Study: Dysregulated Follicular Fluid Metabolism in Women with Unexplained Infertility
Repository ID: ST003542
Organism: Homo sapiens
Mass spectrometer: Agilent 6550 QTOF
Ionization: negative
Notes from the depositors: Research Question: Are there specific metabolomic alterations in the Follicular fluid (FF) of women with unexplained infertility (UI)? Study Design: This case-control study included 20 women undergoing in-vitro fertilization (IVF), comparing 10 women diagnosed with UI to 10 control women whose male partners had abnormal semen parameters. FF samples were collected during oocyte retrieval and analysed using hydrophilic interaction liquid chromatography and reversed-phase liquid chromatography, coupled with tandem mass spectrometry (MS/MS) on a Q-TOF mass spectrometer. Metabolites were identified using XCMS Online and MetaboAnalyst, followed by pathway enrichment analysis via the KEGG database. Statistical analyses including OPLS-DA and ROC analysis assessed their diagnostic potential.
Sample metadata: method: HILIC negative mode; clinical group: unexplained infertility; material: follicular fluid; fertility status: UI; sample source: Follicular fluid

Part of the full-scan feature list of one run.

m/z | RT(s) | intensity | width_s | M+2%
897.018 | 1088 | 6.0e2 | 37 | -
530.203 | 1088 | 5.9e2 | 10 | -
217.022 | 1088 | 5.9e2 | 18 | -
875.018 | 1091 | 7.7e2 | 28 | -
925.008 | 1091 | 6.9e2 | 44 | -
360.100 | 1091 | 6.4e2 | 24 | -
855.000 | 1091 | 6.0e2 | 33 | -
939.012 | 1091 | 5.8e2 | 36 | -
971.011 | 1091 | 5.5e2 | 39 | -
995.017 | 1091 | 5.2e2 | 27 | -
330.087 | 1092 | 1.3e3 | 8 | -
853.016 | 1092 | 7.4e2 | 22 | -
907.013 | 1092 | 7.3e2 | 41 | -
901.008 | 1092 | 6.1e2 | 40 | -
281.051 | 1092 | 5.2e2 | 25 | -
726.998 | 1092 | 5.1e2 | 19 | -
455.165 | 1092 | 4.7e2 | 19 | -
646.983 | 1093 | 6.2e2 | 34 | -
171.016 | 1093 | 5.9e2 | 13 | -
987.016 | 1093 | 5.5e2 | 15 | -
923.007 | 1093 | 5.4e2 | 8 | -
599.253 | 1093 | 4.8e2 | 16 | -
307.030 | 1094 | 1.4e3 | 132 | -
384.130 | 1094 | 1.0e3 | 164 | -
415.050 | 1094 | 9.6e2 | 122 | -
343.070 | 1094 | 8.5e2 | 33 | -
638.995 | 1094 | 7.2e2 | 13 | -
767.010 | 1094 | 7.0e2 | 54 | -
753.004 | 1094 | 6.8e2 | 50 | -
829.017 | 1094 | 6.2e2 | 14 | -
947.001 | 1094 | 5.9e2 | 13 | -
651.012 | 1094 | 5.9e2 | 18 | -
267.142 | 1094 | 4.9e2 | 11 | -
802.010 | 1094 | 4.1e2 | 12 | -
325.041 | 1097 | 8.8e2 | 17 | -
713.009 | 1097 | 7.1e2 | 26 | -
721.006 | 1097 | 7.0e2 | 10 | -
610.994 | 1097 | 6.9e2 | 49 | -
515.053 | 1097 | 6.8e2 | 33 | -
779.005 | 1097 | 6.6e2 | 33 | -
781.016 | 1097 | 6.5e2 | 13 | -
528.211 | 1097 | 6.2e2 | 8 | -
967.018 | 1097 | 6.1e2 | 39 | -
879.013 | 1097 | 6.0e2 | 35 | -
745.527 | 1097 | 5.8e2 | 15 | -
298.151 | 1097 | 5.8e2 | 23 | -
699.071 | 1097 | 5.8e2 | 46 | -
989.023 | 1097 | 5.6e2 | 45 | -
182.985 | 1097 | 5.4e2 | 12 | -
956.995 | 1097 | 5.3e2 | 13 | -
637.004 | 1097 | 5.3e2 | 10 | -
969.018 | 1097 | 5.2e2 | 58 | -
815.116 | 1097 | 4.5e2 | 13 | -
333.101 | 1099 | 1.1e3 | 135 | -
389.115 | 1099 | 1.1e3 | 25 | -
137.889 | 1099 | 9.3e2 | 125 | -
935.031 | 1099 | 6.6e2 | 22 | -
913.024 | 1099 | 6.5e2 | 61 | -
863.014 | 1099 | 6.3e2 | 44 | -
832.998 | 1099 | 6.2e2 | 28 | -
602.996 | 1099 | 6.2e2 | 40 | -
628.993 | 1099 | 5.6e2 | 9 | -
544.200 | 1099 | 5.5e2 | 9 | -
574.999 | 1099 | 5.1e2 | 17 | -
351.087 | 1099 | 5.1e2 | 22 | -
755.130 | 1102 | 1.1e3 | 184 | -
869.011 | 1102 | 6.7e2 | 37 | -
155.862 | 1102 | 6.4e2 | 20 | -
606.993 | 1102 | 6.3e2 | 14 | -
981.026 | 1102 | 6.2e2 | 29 | -
667.013 | 1102 | 6.0e2 | 53 | -
949.007 | 1102 | 4.8e2 | 10 | -
813.020 | 1103 | 7.1e2 | 20 | -
607.003 | 1103 | 7.0e2 | 51 | -
975.021 | 1103 | 5.8e2 | 32 | -
174.056 | 1103 | 5.5e2 | 15 | -
654.996 | 1103 | 5.3e2 | 39 | -
805.003 | 1104 | 8.2e2 | 14 | -
678.989 | 1104 | 7.9e2 | 23 | -
831.008 | 1104 | 7.4e2 | 42 | -
715.007 | 1104 | 6.6e2 | 45 | -
941.025 | 1104 | 6.3e2 | 50 | -
644.993 | 1104 | 5.9e2 | 23 | -
432.131 | 1104 | 5.7e2 | 22 | -
955.012 | 1104 | 5.6e2 | 14 | -
341.193 | 1104 | 5.3e2 | 14 | -
556.990 | 1104 | 5.0e2 | 11 | -
261.052 | 1105 | 1.5e3 | 224 | -
845.005 | 1105 | 7.5e2 | 34 | -
433.168 | 1105 | 7.2e2 | 79 | -
797.012 | 1105 | 7.0e2 | 75 | -
769.006 | 1105 | 6.9e2 | 21 | -
838.006 | 1105 | 6.3e2 | 14 | -
594.993 | 1105 | 5.7e2 | 17 | -
885.020 | 1105 | 5.4e2 | 17 | -
473.167 | 1106 | 9.9e2 | 49 | -
193.975 | 1106 | 9.5e2 | 103 | -
530.198 | 1106 | 7.7e2 | 43 | -
881.023 | 1106 | 7.6e2 | 13 | -
819.003 | 1106 | 7.3e2 | 55 | -
853.008 | 1106 | 6.5e2 | 32 | -
173.825 | 1106 | 5.7e2 | 55 | -
792.521 | 1106 | 5.7e2 | 42 | -
587.001 | 1106 | 5.6e2 | 29 | -
163.001 | 1108 | 1.3e3 | 231 | -
327.197 | 1108 | 1.2e3 | 66 | -
118.027 | 1108 | 9.6e2 | 182 | -
391.088 | 1108 | 7.9e2 | 26 | -
763.010 | 1108 | 7.4e2 | 59 | -
857.018 | 1108 | 7.3e2 | 26 | -
887.007 | 1108 | 7.1e2 | 17 | -
939.019 | 1108 | 7.1e2 | 28 | -
313.093 | 1108 | 7.0e2 | 34 | -
791.010 | 1108 | 6.4e2 | 28 | -
923.018 | 1108 | 6.0e2 | 28 | -
903.014 | 1108 | 5.7e2 | 41 | -
728.995 | 1108 | 5.7e2 | 19 | -
313.163 | 1108 | 5.7e2 | 8 | -
993.027 | 1108 | 5.3e2 | 22 | -
422.101 | 1108 | 5.1e2 | 32 | -
367.053 | 1108 | 5.1e2 | 13 | -
330.081 | 1110 | 1.2e3 | 76 | -
147.005 | 1110 | 9.5e2 | 189 | -
775.010 | 1110 | 8.0e2 | 25 | -
801.006 | 1110 | 7.8e2 | 17 | -
751.012 | 1110 | 7.2e2 | 12 | -
855.015 | 1110 | 6.6e2 | 31 | -
878.996 | 1110 | 6.3e2 | 16 | -
564.987 | 1110 | 5.4e2 | 23 | -
329.197 | 1110 | 5.2e2 | 14 | -
370.114 | 1114 | 8.7e2 | 171 | -
605.003 | 1114 | 6.3e2 | 50 | -
695.002 | 1114 | 5.8e2 | 22 | -
998.108 | 1114 | 5.3e2 | 32 | -
703.003 | 1115 | 8.4e2 | 124 | -
843.002 | 1115 | 7.9e2 | 26 | -
789.009 | 1115 | 7.5e2 | 77 | -
513.173 | 1115 | 7.3e2 | 58 | -
913.016 | 1115 | 7.1e2 | 122 | -
889.013 | 1115 | 6.9e2 | 90 | -
865.010 | 1115 | 6.4e2 | 39 | -
867.021 | 1115 | 5.7e2 | 16 | -
823.014 | 1115 | 5.6e2 | 14 | -
921.018 | 1115 | 5.5e2 | 34 | -
995.032 | 1115 | 5.4e2 | 22 | -
541.181 | 1115 | 5.3e2 | 23 | -
617.055 | 1116 | 9.0e2 | 46 | -
891.007 | 1116 | 7.4e2 | 41 | -
811.016 | 1116 | 6.9e2 | 14 | -
841.013 | 1116 | 6.6e2 | 40 | -
977.011 | 1116 | 6.5e2 | 52 | -
745.016 | 1116 | 5.6e2 | 34 | -
528.990 | 1116 | 5.4e2 | 14 | -
544.206 | 1116 | 4.6e2 | 20 | -
785.007 | 1117 | 8.0e2 | 89 | -
851.008 | 1117 | 7.6e2 | 37 | -
897.016 | 1117 | 6.7e2 | 16 | -
963.021 | 1117 | 6.4e2 | 66 | -
420.107 | 1117 | 5.7e2 | 70 | -
971.023 | 1117 | 5.4e2 | 14 | -
516.207 | 1117 | 4.4e2 | 19 | -
438.274 | 1119 | 1.1e3 | 161 | -
617.043 | 1119 | 8.0e2 | 20 | -
893.009 | 1119 | 6.7e2 | 58 | -
688.998 | 1119 | 6.6e2 | 50 | -
951.564 | 1119 | 6.4e2 | 105 | -
811.372 | 1119 | 6.4e2 | 118 | -
959.023 | 1119 | 5.8e2 | 50 | -
973.014 | 1119 | 5.8e2 | 27 | -
340.040 | 1122 | 8.3e2 | 127 | -
114.931 | 1122 | 7.7e2 | 50 | -
819.015 | 1122 | 7.7e2 | 11 | -
639.006 | 1122 | 7.3e2 | 37 | -
391.096 | 1122 | 7.1e2 | 25 | -
803.012 | 1122 | 7.0e2 | 99 | -
669.008 | 1122 | 7.0e2 | 65 | -
937.016 | 1122 | 6.6e2 | 71 | -
843.016 | 1122 | 6.4e2 | 64 | -
731.511 | 1122 | 6.2e2 | 54 | -
957.014 | 1122 | 6.1e2 | 61 | -
987.014 | 1122 | 6.1e2 | 20 | -
681.001 | 1122 | 5.9e2 | 10 | -
729.011 | 1122 | 5.6e2 | 15 | -
234.988 | 1122 | 5.6e2 | 13 | -
544.196 | 1122 | 5.3e2 | 21 | -
585.240 | 1122 | 5.0e2 | 20 | -
431.167 | 1125 | 1.1e3 | 83 | -
255.044 | 1125 | 1.0e3 | 135 | -
801.018 | 1125 | 8.4e2 | 28 | -
827.022 | 1125 | 7.2e2 | 23 | -
671.005 | 1125 | 7.0e2 | 31 | -
313.160 | 1125 | 7.0e2 | 20 | -
281.052 | 1125 | 6.9e2 | 32 | -
867.004 | 1125 | 6.5e2 | 15 | -
173.006 | 1125 | 6.4e2 | 38 | -
573.000 | 1125 | 6.3e2 | 56 | -
921.002 | 1125 | 5.7e2 | 22 | -
574.998 | 1125 | 5.7e2 | 23 | -
636.999 | 1125 | 4.8e2 | 17 | -
717.007 | 1127 | 8.3e2 | 67 | -
667.012 | 1127 | 7.3e2 | 18 | -
905.016 | 1127 | 6.7e2 | 127 | -
767.008 | 1127 | 6.5e2 | 32 | -
672.991 | 1127 | 6.4e2 | 89 | -
658.996 | 1127 | 6.2e2 | 47 | -
637.067 | 1127 | 6.2e2 | 23 | -
751.014 | 1127 | 6.0e2 | 9 | -
572.064 | 1127 | 5.9e2 | 40 | -
297.061 | 1127 | 4.9e2 | 14 | -
146.021 | 1128 | 1.6e3 | 180 | -
298.030 | 1128 | 1.2e3 | 149 | -
374.083 | 1128 | 1.2e3 | 136 | -
755.001 | 1128 | 8.7e2 | 139 | -
911.013 | 1128 | 8.1e2 | 99 | -
442.099 | 1128 | 7.5e2 | 78 | -
653.008 | 1128 | 7.4e2 | 54 | -
929.021 | 1128 | 7.0e2 | 15 | -
543.002 | 1128 | 6.0e2 | 30 | -
389.110 | 1131 | 1.0e3 | 65 | -
323.024 | 1131 | 8.7e2 | 113 | -
925.013 | 1131 | 7.9e2 | 77 | -
807.006 | 1131 | 7.9e2 | 80 | -
629.376 | 1131 | 7.7e2 | 106 | -
811.008 | 1131 | 7.1e2 | 14 | -
781.015 | 1131 | 6.8e2 | 31 | -
829.015 | 1131 | 6.7e2 | 20 | -
777.014 | 1131 | 6.5e2 | 71 | -
933.013 | 1131 | 6.3e2 | 10 | -
989.016 | 1131 | 6.2e2 | 41 | -
786.991 | 1131 | 6.1e2 | 17 | -
662.995 | 1131 | 6.0e2 | 57 | -
903.034 | 1131 | 5.8e2 | 21 | -
979.024 | 1131 | 5.7e2 | 25 | -
651.006 | 1131 | 5.6e2 | 45 | -
539.001 | 1131 | 5.6e2 | 12 | -
689.468 | 1131 | 5.5e2 | 61 | -
289.064 | 1134 | 1.2e3 | 227 | -
318.053 | 1134 | 9.6e2 | 31 | -
343.066 | 1134 | 9.5e2 | 43 | -
721.008 | 1134 | 7.4e2 | 29 | -
763.015 | 1134 | 7.1e2 | 17 | -
941.012 | 1134 | 6.5e2 | 59 | -
694.996 | 1134 | 6.0e2 | 19 | -
432.133 | 1134 | 6.0e2 | 22 | -
267.140 | 1134 | 6.0e2 | 32 | -
740.994 | 1134 | 5.9e2 | 18 | -
557.001 | 1134 | 5.6e2 | 26 | -
971.057 | 1134 | 5.0e2 | 22 | -
234.000 | 1137 | 1.4e3 | 189 | -
473.163 | 1137 | 1.0e3 | 30 | -
708.999 | 1137 | 7.9e2 | 20 | -
861.018 | 1137 | 7.5e2 | 29 | -
775.003 | 1137 | 7.1e2 | 20 | -
732.998 | 1137 | 7.0e2 | 25 | -
903.003 | 1137 | 6.7e2 | 16 | -
501.168 | 1137 | 6.4e2 | 84 | -
857.015 | 1137 | 6.4e2 | 17 | -
612.991 | 1137 | 5.2e2 | 20 | -
283.039 | 1139 | 1.2e3 | 150 | -
365.042 | 1139 | 1.0e3 | 145 | -
439.276 | 1139 | 8.7e2 | 165 | -
415.141 | 1139 | 7.5e2 | 41 | -
445.171 | 1139 | 7.1e2 | 39 | -
801.003 | 1139 | 7.0e2 | 53 | -
556.212 | 1139 | 6.6e2 | 124 | -
885.012 | 1139 | 6.2e2 | 64 | -
600.993 | 1139 | 6.1e2 | 72 | -
134.044 | 1139 | 5.8e2 | 19 | -
125.896 | 1142 | 1.2e3 | 169 | -
353.193 | 1142 | 1.2e3 | 25 | -
499.356 | 1142 | 9.0e2 | 120 | -
975.010 | 1142 | 6.4e2 | 63 | -
511.001 | 1142 | 5.7e2 | 30 | -
507.001 | 1142 | 5.6e2 | 23 | -
987.027 | 1142 | 5.4e2 | 28 | -
132.897 | 1145 | 1.1e3 | 206 | -
795.010 | 1145 | 7.4e2 | 82 | -
797.019 | 1145 | 7.4e2 | 23 | -
546.989 | 1145 | 7.0e2 | 34 | -
678.987 | 1145 | 6.7e2 | 26 | -
819.002 | 1145 | 6.5e2 | 22 | -
665.003 | 1145 | 6.3e2 | 16 | -
776.997 | 1145 | 6.2e2 | 20 | -
667.002 | 1145 | 6.0e2 | 19 | -
873.012 | 1145 | 6.0e2 | 77 | -
443.165 | 1147 | 1.1e3 | 237 | -
720.994 | 1147 | 8.8e2 | 10 | -
125.943 | 1147 | 8.8e2 | 21 | -
831.017 | 1147 | 8.4e2 | 70 | -
769.000 | 1147 | 7.8e2 | 41 | -
731.513 | 1147 | 6.8e2 | 81 | -
899.015 | 1147 | 6.6e2 | 22 | -
727.006 | 1147 | 6.6e2 | 69 | -
895.021 | 1147 | 6.6e2 | 71 | -
479.166 | 1147 | 6.5e2 | 166 | -
859.022 | 1147 | 6.4e2 | 99 | -
983.020 | 1147 | 5.7e2 | 26 | -
215.026 | 1147 | 5.1e2 | 27 | -
309.046 | 1150 | 9.3e2 | 141 | -
757.005 | 1150 | 8.9e2 | 136 | -
383.171 | 1150 | 8.6e2 | 102 | -
692.996 | 1150 | 7.9e2 | 76 | -
637.007 | 1150 | 7.5e2 | 69 | -
806.996 | 1150 | 7.4e2 | 35 | -
772.997 | 1150 | 7.3e2 | 28 | -
879.017 | 1150 | 6.5e2 | 56 | -
310.987 | 1150 | 5.0e2 | 60 | -
153.865 | 1153 | 9.3e2 | 128 | -
837.002 | 1153 | 8.9e2 | 50 | -
658.986 | 1153 | 7.2e2 | 38 | -
875.011 | 1153 | 7.1e2 | 98 | -
741.002 | 1153 | 6.8e2 | 44 | -
823.003 | 1153 | 6.1e2 | 58 | -
923.006 | 1153 | 6.1e2 | 25 | -
977.019 | 1153 | 5.8e2 | 26 | -
217.022 | 1157 | 9.3e2 | 105 | -
138.016 | 1157 | 9.0e2 | 123 | -
433.164 | 1157 | 8.3e2 | 90 | -
819.013 | 1157 | 7.5e2 | 18 | -
847.012 | 1157 | 7.2e2 | 119 | -
909.014 | 1157 | 7.1e2 | 102 | -
578.991 | 1157 | 6.9e2 | 92 | -
981.026 | 1157 | 6.7e2 | 25 | -
630.994 | 1157 | 6.5e2 | 32 | -
596.986 | 1157 | 6.4e2 | 36 | -
759.007 | 1157 | 6.0e2 | 94 | -
951.016 | 1157 | 5.9e2 | 59 | -
835.008 | 1160 | 7.5e2 | 49 | -
863.020 | 1160 | 7.3e2 | 53 | -
676.997 | 1160 | 6.2e2 | 36 | -
997.021 | 1160 | 6.1e2 | 106 | -
440.274 | 1160 | 5.2e2 | 52 | -
735.004 | 1163 | 8.9e2 | 137 | -
804.998 | 1163 | 8.7e2 | 89 | -
670.994 | 1163 | 8.2e2 | 44 | -
639.003 | 1163 | 8.2e2 | 28 | -
667.009 | 1163 | 7.7e2 | 25 | -
635.002 | 1163 | 7.7e2 | 80 | -
496.991 | 1163 | 7.2e2 | 76 | -
773.012 | 1163 | 6.5e2 | 38 | -
171.015 | 1163 | 6.3e2 | 50 | -
626.989 | 1163 | 6.2e2 | 30 | -
564.983 | 1163 | 6.1e2 | 36 | -
586.996 | 1163 | 6.0e2 | 44 | -
759.544 | 1163 | 5.2e2 | 36 | -
715.010 | 1166 | 8.6e2 | 53 | -
869.008 | 1166 | 7.8e2 | 37 | -
789.004 | 1166 | 7.7e2 | 36 | -
849.015 | 1166 | 7.4e2 | 43 | -
318.090 | 1166 | 6.9e2 | 63 | -
535.333 | 1166 | 6.7e2 | 73 | -
907.010 | 1166 | 6.7e2 | 52 | -
967.015 | 1166 | 6.2e2 | 31 | -
949.008 | 1166 | 6.1e2 | 50 | -
360.130 | 1169 | 9.5e2 | 168 | -
845.014 | 1169 | 8.5e2 | 81 | -
313.160 | 1169 | 8.4e2 | 32 | -
931.020 | 1169 | 6.8e2 | 126 | -
123.946 | 1169 | 6.3e2 | 47 | -
973.027 | 1169 | 5.9e2 | 36 | -
664.993 | 1169 | 5.8e2 | 40 | -
516.205 | 1169 | 5.7e2 | 51 | -
993.032 | 1169 | 5.3e2 | 30 | -
368.241 | 1173 | 1.3e3 | 236 | -
625.001 | 1173 | 8.5e2 | 102 | -
689.015 | 1173 | 8.5e2 | 33 | -
959.013 | 1173 | 7.8e2 | 33 | -
710.995 | 1173 | 7.8e2 | 144 | -
701.005 | 1173 | 7.6e2 | 132 | -
717.497 | 1173 | 7.3e2 | 144 | -
921.013 | 1173 | 6.6e2 | 46 | -
873.015 | 1173 | 6.5e2 | 31 | -
941.026 | 1173 | 6.3e2 | 54 | -
186.073 | 1173 | 5.4e2 | 51 | -
587.004 | 1173 | 5.4e2 | 52 | -
558.995 | 1173 | 5.4e2 | 27 | -
558.194 | 1177 | 1.0e3 | 175 | -
687.001 | 1177 | 9.1e2 | 58 | -
472.163 | 1177 | 6.8e2 | 152 | -
957.009 | 1177 | 6.7e2 | 31 | -
855.013 | 1177 | 6.5e2 | 82 | -
983.024 | 1177 | 6.4e2 | 20 | -
785.008 | 1177 | 6.4e2 | 20 | -
891.021 | 1177 | 6.3e2 | 125 | -
569.000 | 1177 | 6.0e2 | 33 | -
655.002 | 1180 | 9.9e2 | 97 | -
358.086 | 1180 | 7.9e2 | 171 | -
372.130 | 1180 | 7.7e2 | 62 | -
571.008 | 1180 | 7.3e2 | 20 | -
703.481 | 1180 | 6.9e2 | 126 | -
617.028 | 1180 | 6.9e2 | 30 | -
137.889 | 1180 | 6.8e2 | 40 | -
369.121 | 1180 | 6.3e2 | 21 | -
828.987 | 1180 | 5.7e2 | 23 | -
669.003 | 1183 | 8.2e2 | 75 | -
445.166 | 1183 | 6.8e2 | 76 | -
570.997 | 1183 | 6.8e2 | 67 | -
722.988 | 1183 | 6.6e2 | 31 | -
663.008 | 1183 | 6.5e2 | 29 | -
481.125 | 1183 | 6.4e2 | 33 | -
